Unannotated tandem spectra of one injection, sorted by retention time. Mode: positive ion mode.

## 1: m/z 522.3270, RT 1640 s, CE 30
91.6154 <8198> 99.0435 <10000> 105.6084 <8057> 128.4437 <7207> 159.6329 <7271> 200.4860 <7334> 326.5705 <8779>

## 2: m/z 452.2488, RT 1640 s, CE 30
130.9107 <8882> 236.0682 <7925> 320.7755 <10000> 348.2916 <9795> 373.8754 <8843>

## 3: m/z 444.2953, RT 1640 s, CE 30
73.1880 <7188> 88.1121 <10000> 113.2222 <8955> 116.6686 <8223> 236.8716 <8042> 253.6212 <8657>

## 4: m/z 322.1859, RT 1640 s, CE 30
99.5188 <6562> 110.7758 <8193> 208.7829 <10000>

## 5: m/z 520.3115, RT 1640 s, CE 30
59.0606 <9663> 99.0441 <10000> 330.9986 <7017> 440.6636 <7686>

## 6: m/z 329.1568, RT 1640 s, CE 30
56.1874 <8223> 64.6078 <9463> 68.1056 <8965> 94.3003 <9292> 255.6788 <10000> 298.1080 <9175>

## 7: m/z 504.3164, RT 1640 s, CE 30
88.1120 <10000> 90.2864 <3052> 93.1382 <3269> 97.0644 <3843> 104.8054 <3071> 105.4296 <3140> 112.6582 <3005> 180.7222 <2871> 261.0437 <3118> 264.5371 <2925>

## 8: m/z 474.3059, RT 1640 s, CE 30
55.2976 <4060> 60.0738 <3499> 66.1626 <3315> 88.1120 <10000> 248.4073 <3984>

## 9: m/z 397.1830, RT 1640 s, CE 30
59.0602 <6240> 108.1015 <6431> 209.0787 <10000> 243.0264 <5840>

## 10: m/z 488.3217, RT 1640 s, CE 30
59.0604 <6465> 88.1122 <10000> 102.1286 <6982> 123.0816 <5479> 354.3663 <5801>

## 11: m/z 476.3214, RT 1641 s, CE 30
60.9193 <6909> 97.0649 <7578> 102.1274 <10000> 379.7233 <6064> 383.3084 <6416>

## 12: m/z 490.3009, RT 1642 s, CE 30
59.0605 <5098> 88.1119 <10000> 97.0643 <5786> 113.0596 <3049> 123.0802 <5479> 137.1486 <2705> 163.1197 <2800> 295.2933 <3179> 319.1929 <3257> 365.2637 <2847>

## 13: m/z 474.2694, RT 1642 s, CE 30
59.0602 <8467> 88.1122 <10000> 115.9698 <5840> 126.0807 <6567> 396.3101 <6616>

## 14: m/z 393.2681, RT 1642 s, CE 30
57.0205 <7217> 62.7760 <10000> 68.2456 <7744> 97.4667 <8105> 224.3252 <9590> 238.4330 <7915>

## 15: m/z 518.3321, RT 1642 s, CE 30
88.1118 <10000> 240.2409 <8887> 454.4160 <7993> 475.4807 <7930>

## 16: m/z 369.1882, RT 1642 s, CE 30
115.0734 <8423> 123.0818 <10000> 133.8679 <8047> 242.8375 <7334> 267.8112 <8613> 269.1493 <8813>

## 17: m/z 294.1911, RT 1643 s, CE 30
99.3650 <7383> 99.4518 <8105> 109.3052 <8008> 121.4961 <10000> 134.5654 <8228>

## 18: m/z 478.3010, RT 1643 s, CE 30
59.0603 <7383> 72.0441 <4863> 88.1118 <7183> 97.0649 <10000> 99.0438 <6738> 115.0755 <6382> 123.0811 <7817>

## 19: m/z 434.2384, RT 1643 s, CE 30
52.9097 <3391> 59.0604 <5171> 74.0962 <7764> 88.1121 <10000> 169.0863 <4231> 287.7002 <3748> 406.2361 <4419>

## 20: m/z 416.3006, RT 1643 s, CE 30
88.1121 <10000> 145.1698 <3523> 145.8502 <3086> 206.8128 <3440>

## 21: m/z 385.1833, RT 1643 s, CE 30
88.1122 <5704> 97.0649 <10000> 109.0649 <7919> 111.0804 <6227> 136.1150 <6434> 172.1222 <6284> 230.2391 <5414>

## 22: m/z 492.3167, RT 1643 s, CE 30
56.8277 <6294> 59.0604 <10000> 152.7039 <6309> 171.7229 <5620> 180.0013 <5479> 454.6813 <5835>

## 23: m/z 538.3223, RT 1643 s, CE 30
79.4542 <8242> 83.7612 <7354> 109.2480 <9033> 121.5424 <7773> 121.5531 <10000> 167.0404 <9854> 467.1188 <8369>

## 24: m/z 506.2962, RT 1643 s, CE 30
78.1070 <3582> 88.1120 <10000> 97.0644 <4016> 99.0436 <5337> 102.9806 <3418> 258.0646 <4187> 468.0591 <3633>

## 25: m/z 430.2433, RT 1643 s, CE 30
88.1122 <10000> 111.0445 <3865> 191.7920 <3613> 268.7441 <3948> 302.9717 <3618> 360.3000 <3479>

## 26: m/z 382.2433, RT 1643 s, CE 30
123.0804 <10000> 139.0949 <9351> 149.4900 <7266>

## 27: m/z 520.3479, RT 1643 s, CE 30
88.1122 <10000> 97.0647 <9463> 99.1372 <7065> 416.3004 <8818> 446.4799 <8857>

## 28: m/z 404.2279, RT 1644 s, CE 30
88.1121 <10000> 141.8595 <2771> 163.1985 <3120> 203.9857 <3750>

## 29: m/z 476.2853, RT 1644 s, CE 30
59.0600 <6758> 88.1123 <8071> 99.0441 <8350> 102.1276 <8613> 123.0799 <9663> 241.0453 <10000>

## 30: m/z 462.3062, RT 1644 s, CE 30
88.1120 <9541> 97.0647 <4512> 102.1274 <10000> 202.0284 <5117> 309.8591 <5391>

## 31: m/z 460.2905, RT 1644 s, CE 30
88.1121 <7983> 99.0441 <7998> 102.1276 <4944> 104.8613 <5957> 119.0851 <10000> 152.8412 <5088> 268.9083 <4702>

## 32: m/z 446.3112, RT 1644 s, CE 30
59.0604 <2961> 88.1120 <10000> 102.1278 <3582> 157.0856 <3293> 381.7924 <3457>

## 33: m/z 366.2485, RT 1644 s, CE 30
55.8796 <9458> 61.9276 <7974> 71.3411 <7998> 192.2258 <10000>

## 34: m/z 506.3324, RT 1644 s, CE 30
67.9824 <2915> 88.1120 <10000> 97.0645 <6797> 99.0441 <3435> 123.0802 <3213>

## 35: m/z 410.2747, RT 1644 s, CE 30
50.9787 <9976> 65.9009 <9282> 97.0648 <8481> 258.1750 <10000>

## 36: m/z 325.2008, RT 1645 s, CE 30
88.3531 <9209> 102.3508 <7563> 106.9474 <7734> 114.7392 <7920> 123.0804 <10000> 193.9171 <8662>

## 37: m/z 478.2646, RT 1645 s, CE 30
59.0605 <6294> 60.0812 <7778> 88.1121 <10000> 99.0442 <7397> 113.8571 <5688> 198.0080 <6655>

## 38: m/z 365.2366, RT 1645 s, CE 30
59.0606 <10000> 71.1049 <5215>

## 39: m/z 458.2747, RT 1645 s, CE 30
82.1188 <4895> 82.9079 <4937> 88.0915 <4929> 88.1121 <10000> 232.1787 <4875> 268.9390 <4702> 300.8240 <4741> 399.9482 <4766>

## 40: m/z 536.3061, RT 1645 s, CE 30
91.1040 <6816> 99.0442 <10000> 106.9000 <5684> 267.1061 <5762>

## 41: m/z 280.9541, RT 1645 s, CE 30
65.0799 <1312> 104.9921 <10000>

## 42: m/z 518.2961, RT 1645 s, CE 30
88.1119 <10000> 97.1325 <6221> 123.0817 <5059> 352.9872 <5640> 430.1836 <5537> 456.0018 <6157>

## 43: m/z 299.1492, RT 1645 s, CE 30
58.1009 <9473> 64.3362 <9229> 126.3516 <10000>

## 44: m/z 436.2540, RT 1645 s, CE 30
74.0969 <9209> 99.0441 <10000> 121.7643 <7744> 124.2994 <8940> 312.7892 <8306>

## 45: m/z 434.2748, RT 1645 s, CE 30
74.0963 <9087> 77.1006 <4053> 81.0373 <3882> 88.1119 <10000> 101.0598 <4722> 123.0807 <4570> 169.0873 <5347> 351.7260 <4028>

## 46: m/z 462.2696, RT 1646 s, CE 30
74.1038 <3081> 88.1119 <10000> 97.0648 <3835> 99.0435 <4563> 169.0854 <4802> 214.9324 <4521> 297.3586 <3762>

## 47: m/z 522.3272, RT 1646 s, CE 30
59.0606 <6665> 69.0695 <9741> 88.1121 <7695> 97.0644 <7954> 99.0441 <10000>

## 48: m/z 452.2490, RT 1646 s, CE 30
61.2873 <7900> 66.5904 <7695> 83.3984 <9292> 98.5281 <8926> 232.5591 <7866> 267.7245 <10000> 281.2838 <9497>

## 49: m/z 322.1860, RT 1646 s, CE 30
54.6119 <10000> 58.6255 <8076> 64.0350 <8008> 92.1183 <9102> 213.5352 <8589>

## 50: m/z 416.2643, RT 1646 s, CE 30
62.9630 <3135> 88.1119 <10000> 102.1275 <4731> 212.8734 <3862>

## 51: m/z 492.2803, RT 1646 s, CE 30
88.1122 <10000> 95.8972 <6050> 99.0444 <6987> 316.8009 <7051> 380.6506 <6685>

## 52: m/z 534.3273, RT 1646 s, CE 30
68.5130 <8940> 88.1117 <10000> 98.9007 <9893> 102.3259 <8208> 150.9347 <8086>

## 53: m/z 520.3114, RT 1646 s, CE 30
59.0606 <7466> 88.1119 <10000> 113.0597 <6289> 135.6211 <5503> 226.4163 <5635>

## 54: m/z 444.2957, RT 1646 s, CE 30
71.0855 <8833> 88.1120 <10000> 208.2278 <8457> 304.9444 <8350> 399.2615 <8120>

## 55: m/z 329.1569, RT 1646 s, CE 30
53.6306 <9595> 79.5656 <8540> 172.1023 <8975> 190.3429 <10000>

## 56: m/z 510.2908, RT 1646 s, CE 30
117.1092 <7817> 270.9546 <9844> 430.6798 <7812> 502.3760 <10000>

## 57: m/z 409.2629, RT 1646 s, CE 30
113.6720 <8984> 152.3206 <8511> 246.7251 <8984> 274.6210 <10000> 326.4464 <9551>

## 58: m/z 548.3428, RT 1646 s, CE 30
76.8396 <4417> 82.0210 <4102> 88.1120 <10000> 93.6560 <3589> 95.6019 <3738> 103.2708 <3811> 121.1747 <3923> 131.5675 <4324>

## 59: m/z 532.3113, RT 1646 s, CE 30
59.0599 <6997> 88.1119 <10000> 123.0435 <7593> 144.6687 <6982> 162.6181 <6763> 209.7420 <6943>

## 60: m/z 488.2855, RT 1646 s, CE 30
59.0602 <4097> 85.0117 <3684> 88.1119 <10000> 123.0802 <5117>

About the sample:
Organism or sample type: Caenorhabditis elegans
MS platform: Thermo Orbitrap ID-X Tribrid
Sample: method: positive mode lipidomics, C18; medium: NGM plates with OP50, 51 mM NaCl; genotype: wild type; time: day 1 adult; material: whole worms (day 1 adults); chromatography: Reversed phase; Thermo Accucore Vanquish C18+ UHPLC (100 x 2.1mm, 1.5um)
Title: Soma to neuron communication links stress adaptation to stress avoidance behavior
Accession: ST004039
